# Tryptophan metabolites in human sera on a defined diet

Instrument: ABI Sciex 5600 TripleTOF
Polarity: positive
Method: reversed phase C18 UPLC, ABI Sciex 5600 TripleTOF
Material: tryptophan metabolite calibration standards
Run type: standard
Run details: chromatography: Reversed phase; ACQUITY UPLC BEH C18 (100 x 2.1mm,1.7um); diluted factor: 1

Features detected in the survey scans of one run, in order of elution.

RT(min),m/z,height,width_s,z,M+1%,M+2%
6.71,179.004,7.4e1,30,-,-,-
6.71,81.023,5.8e1,41,-,-,-
6.71,146.972,4.2e1,23,-,-,-
6.75,116.977,1.1e2,25,-,-,-
6.75,202.129,7.3e1,23,-,-,-
6.75,158.481,5.9e1,23,-,-,-
6.75,185.209,4.6e1,28,-,-,-
6.82,214.920,9.1e1,41,-,-,-
6.86,271.182,1.5e2,30,-,-,-
6.86,218.890,1.3e2,39,-,-,-
6.86,103.967,1.2e2,28,-,-,-
6.86,161.112,7.9e1,11,-,-,-
6.86,235.125,7.4e1,16,-,-,-
6.86,170.101,6.6e1,23,-,-,-
6.90,134.084,8.7e1,55,-,-,-
6.90,209.140,8.5e1,25,-,-,-
6.90,165.106,7.7e1,18,-,-,-
6.90,224.097,7.6e1,16,-,-,-
6.90,154.107,6.7e1,18,-,-,-
6.90,199.193,5.9e1,18,-,-,-
6.94,341.137,2.1e2,32,-,-,-
6.94,245.883,1.5e2,18,-,-,-
6.94,270.312,1.5e2,25,-,-,-
6.94,165.082,1.4e2,14,-,-,-
6.94,223.092,1.3e2,16,-,-,-
6.94,147.128,1.2e2,44,-,-,-
6.94,234.119,1.1e2,41,-,-,-
6.94,217.027,1.0e2,25,-,-,-
6.94,243.150,9.9e1,25,-,-,-
6.94,184.119,9.8e1,51,-,-,-
6.94,223.122,9.6e1,25,-,-,-
6.94,185.114,9.0e1,55,-,-,-
6.94,179.127,8.8e1,23,-,-,-
6.94,179.087,8.2e1,25,-,-,-
6.94,249.140,5.3e1,32,-,-,-
6.94,102.064,4.4e1,11,-,-,-
6.98,195.971,9.4e1,28,-,-,-
6.98,112.085,8.5e1,57,-,-,-
6.98,119.099,8.5e1,44,-,-,-
6.98,143.097,6.7e1,21,-,-,-
7.02,61.012,1.5e2,12,-,-,-
7.02,184.982,1.5e2,18,-,-,-
7.02,203.074,1.3e2,41,-,-,-
7.02,245.912,1.1e2,32,-,-,-
7.02,131.943,1.0e2,23,-,-,-
7.02,86.948,8.7e1,41,-,-,-
7.02,74.065,6.1e1,41,-,-,-
7.05,114.065,7.9e1,39,-,-,-
7.05,100.121,5.2e1,85,-,-,-
7.05,187.944,5.0e1,16,-,-,-
7.05,111.127,4.0e1,25,-,-,-
7.09,116.982,1.9e2,32,-,-,-
7.09,183.125,1.6e2,14,-,-,-
7.09,140.976,1.5e2,12,-,-,-
7.09,127.972,1.4e2,41,-,-,-
7.09,93.077,1.2e2,51,-,-,-
7.09,107.095,1.1e2,34,-,-,-
7.09,145.063,1.1e2,12,-,-,-
7.09,125.075,1.1e2,28,-,-,-
7.09,276.941,1.0e2,21,-,-,-
7.09,84.952,9.9e1,44,-,-,-
7.09,144.010,8.8e1,30,-,-,-
7.09,163.129,8.4e1,44,-,-,-
7.09,77.946,5.5e1,14,-,-,-
7.13,187.080,1.7e2,46,-,-,-
7.13,293.892,1.0e2,16,-,-,-
7.13,218.130,7.7e1,14,-,-,-
7.17,137.076,2.0e2,41,-,-,-
7.17,163.957,1.9e2,14,-,-,-
7.17,132.078,1.7e2,23,-,-,-
7.17,305.193,1.4e2,23,-,-,-
7.17,104.963,1.4e2,28,-,-,-
7.17,116.937,1.3e2,32,-,-,-
7.17,235.021,1.2e2,18,-,-,-
7.17,146.946,1.0e2,21,-,-,-
7.17,156.083,9.5e1,28,-,-,-
7.17,227.163,8.9e1,21,-,-,-
7.17,109.073,7.9e1,34,-,-,-
7.17,135.093,7.8e1,39,-,-,-
7.17,177.183,6.8e1,18,-,-,-
7.17,195.144,5.9e1,14,-,-,-
7.21,70.996,2.0e2,41,-,-,-
7.21,83.946,1.2e2,44,-,-,-
7.21,79.005,1.1e2,46,-,-,-
7.21,113.045,1.0e2,46,-,-,-
7.21,115.096,1.0e2,18,-,-,-
7.21,193.105,6.9e1,14,-,-,-
7.21,69.939,4.2e1,34,-,-,-
7.21,145.049,3.9e1,18,-,-,-
7.25,212.905,2.2e2,37,-,-,-
7.25,155.098,2.0e2,62,-,-,-
7.25,129.983,2.0e2,44,-,-,-
7.25,187.978,1.9e2,14,-,-,-
7.25,271.296,1.9e2,18,-,-,-
7.25,103.965,1.9e2,28,-,-,-
7.25,113.117,1.9e2,23,-,-,-
7.25,181.951,1.9e2,21,-,-,-
7.25,214.919,1.8e2,14,-,-,-
7.25,186.241,1.8e2,37,-,-,-
7.25,191.955,1.7e2,23,-,-,-
